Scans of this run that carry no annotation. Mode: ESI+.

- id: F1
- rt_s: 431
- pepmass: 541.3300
idx peak_mz RA
1 539.3185 100.0
2 485.2632 81.7
3 104.1060 25.1
4 339.2911 16.6
5 486.2641 12.5
6 146.9808 11.3
7 541.3277 10.3
8 184.0746 4.9

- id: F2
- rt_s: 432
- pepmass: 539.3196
idx peak_mz RA
1 539.3195 100.0
2 485.2626 22.3
3 104.1069 6.9
4 146.9801 5.6
5 339.2913 4.5
6 504.3393 3.7
7 184.0730 2.7

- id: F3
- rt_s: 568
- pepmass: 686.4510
idx peak_mz RA
1 686.4505 100.0
2 353.2786 5.2

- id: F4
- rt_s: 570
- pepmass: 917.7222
idx peak_mz RA
1 917.7198 100.0
2 637.4828 12.8
3 319.2253 8.2
4 617.5139 5.9
5 618.5151 5.0
6 599.5007 4.5
7 780.5546 3.5
8 597.4813 3.2
9 261.2230 2.5
10 638.4871 2.4
11 299.2567 2.3
12 747.4891 2.2
13 915.7139 2.2
14 337.2686 2.1
15 619.5265 2.0
16 320.2232 1.8
17 878.7285 1.8

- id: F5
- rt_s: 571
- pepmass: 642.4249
idx peak_mz RA
1 642.4253 100.0

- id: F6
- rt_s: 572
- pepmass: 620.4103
idx peak_mz RA
1 540.0048 100.0
2 477.9876 38.9
3 620.4123 35.9
4 558.0165 35.6
5 475.9929 23.9
6 393.9712 18.7
7 455.9886 16.3
8 541.0102 11.7
9 413.9761 11.3
10 415.9708 11.1
11 331.9533 8.3
12 351.9583 7.4
13 289.9426 5.5
14 395.9673 4.0

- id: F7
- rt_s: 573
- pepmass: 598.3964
idx peak_mz RA
1 598.3998 100.0

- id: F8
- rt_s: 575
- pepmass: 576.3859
idx peak_mz RA
1 576.3837 100.0
2 133.0858 3.8
3 184.8888 3.8

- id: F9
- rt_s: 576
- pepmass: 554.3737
idx peak_mz RA
1 554.3726 100.0
2 551.6317 37.1
3 550.6495 7.3
4 552.6318 6.7
5 177.1133 6.4
6 184.8885 5.6

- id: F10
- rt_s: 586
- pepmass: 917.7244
idx peak_mz RA
1 917.7224 100.0
2 617.5131 18.3
3 599.5029 15.8
4 618.5162 9.3
5 637.4844 7.0
6 319.2246 6.7
7 635.5250 6.6
8 337.2757 6.5
9 780.5505 5.6
10 263.2352 5.3
11 638.4870 5.1
12 619.5177 3.8
13 355.2824 3.6
14 600.4919 3.6
15 601.5085 3.6
16 597.4781 3.5
17 155.1436 3.4
18 245.2257 3.0
19 281.2468 3.0
20 781.5594 2.9
21 915.7136 2.9
22 877.7335 2.7

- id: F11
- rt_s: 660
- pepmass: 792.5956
idx peak_mz RA
1 792.5982 100.0

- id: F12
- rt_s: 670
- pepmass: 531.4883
idx peak_mz RA
1 531.4881 100.0
2 529.4263 3.7

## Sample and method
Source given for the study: food metagenome
Acquired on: maXis
Study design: Food and beverage samples from Italy, including plants, insects, dairy and processed foods, were profiled by untargeted LC-MS/MS after ethanol-water extraction. The design is a survey of many food types, with no treatment groups.
Extract: ethanol-water (19:1)
Method: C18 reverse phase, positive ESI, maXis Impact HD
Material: rice cakes
Food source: plant
Title: GFOP - Food - Italy - Italy plate2
Repository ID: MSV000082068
